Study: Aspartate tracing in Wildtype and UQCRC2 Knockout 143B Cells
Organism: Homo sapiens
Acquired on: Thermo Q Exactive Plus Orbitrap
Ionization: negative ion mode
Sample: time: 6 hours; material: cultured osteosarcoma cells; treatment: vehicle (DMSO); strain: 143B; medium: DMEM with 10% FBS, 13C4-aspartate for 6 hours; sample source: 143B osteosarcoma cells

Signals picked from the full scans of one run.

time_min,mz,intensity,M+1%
4.50,118.040,2.6e4,-
4.50,495.128,2.6e4,-
4.50,476.173,2.6e4,-
4.50,345.983,2.4e4,-
4.50,678.294,4.1e4,48
4.52,444.203,1.1e5,-
4.52,99.007,5.3e4,-
4.52,467.181,2.8e4,-
4.52,156.110,2.7e4,-
4.52,144.102,2.7e4,-
4.52,186.084,2.6e4,-
4.52,97.148,2.6e4,-
4.52,179.070,2.5e4,-
4.52,548.177,2.4e4,-
4.52,105.054,2.4e4,-
4.52,460.199,1.3e5,-
4.54,157.128,9.3e4,-
4.54,244.099,8.8e4,23
4.54,125.899,5.0e4,-
4.54,549.174,3.6e4,37
4.54,344.024,3.1e4,-
4.54,152.070,2.7e4,-
4.54,142.094,2.5e4,-
4.54,82.040,2.5e4,-
4.54,140.034,2.4e4,-
4.55,558.310,2.4e4,-
4.57,303.081,1.3e5,-
4.57,700.288,3.3e4,-
4.57,100.003,3.2e4,-
4.57,149.060,3.1e4,-
4.57,99.080,2.6e4,-
4.57,440.222,2.4e4,-
4.57,530.279,4.0e4,-
4.59,218.094,1.9e5,-
4.59,219.100,1.5e5,-
4.59,226.088,9.3e4,-
4.59,475.169,7.7e4,-
4.59,256.059,6.9e4,-
4.59,114.935,5.8e4,-
4.59,112.970,5.3e4,-
4.59,544.295,5.0e4,-
4.59,330.086,4.3e4,-
4.59,489.163,3.0e4,-
4.59,352.068,2.8e4,-
4.59,399.057,2.7e4,-
4.59,156.138,2.6e4,-
4.59,84.989,2.4e4,-
4.60,400.054,9.0e4,16
4.62,439.219,1.1e5,-
4.62,157.116,7.4e4,-
4.62,204.087,6.7e4,-
4.62,218.209,5.8e4,-
4.62,481.178,5.6e4,-
4.62,670.284,5.6e4,-
4.62,254.080,4.4e4,-
4.62,108.020,4.4e4,-
4.62,133.049,4.1e4,-
4.62,186.157,3.7e4,-
4.62,89.042,3.2e4,-
4.62,84.950,2.5e4,-
4.64,165.018,3.8e4,-
4.64,307.112,4.2e4,-
4.64,338.062,3.6e4,-
4.66,120.055,1.0e5,-
4.66,134.035,1.0e5,-
4.66,130.050,1.0e5,-
4.66,148.050,8.3e4,-
4.66,321.080,6.1e4,-
4.66,150.066,5.6e4,-
4.66,100.039,4.5e4,-
4.66,175.061,4.1e4,-
4.66,124.050,3.8e4,-
4.66,152.034,2.9e4,-
4.66,115.002,2.8e4,-
4.66,141.018,2.7e4,-
4.66,130.058,2.6e4,-
4.66,451.173,2.5e4,-
4.66,128.070,2.5e4,-
4.66,225.113,2.4e4,-
4.67,407.147,6.7e4,-
4.69,145.050,1.4e5,-
4.69,130.040,1.2e5,-
4.69,91.029,1.2e5,-
4.69,118.040,1.1e5,-
4.69,105.044,8.9e4,-
4.69,157.116,7.4e4,-
4.69,114.935,5.7e4,-
4.69,122.035,5.5e4,-
4.69,184.097,3.8e4,-
4.69,183.066,3.6e4,-
4.69,323.080,3.0e4,-
4.71,112.050,1.3e5,-
4.71,133.050,6.9e4,-
4.71,392.068,3.1e4,-
4.72,405.151,2.5e4,35
4.74,139.006,7.3e4,-
4.74,96.976,3.2e4,-
4.74,180.991,3.2e4,-
4.74,179.070,2.8e4,-
4.74,207.138,2.8e4,-
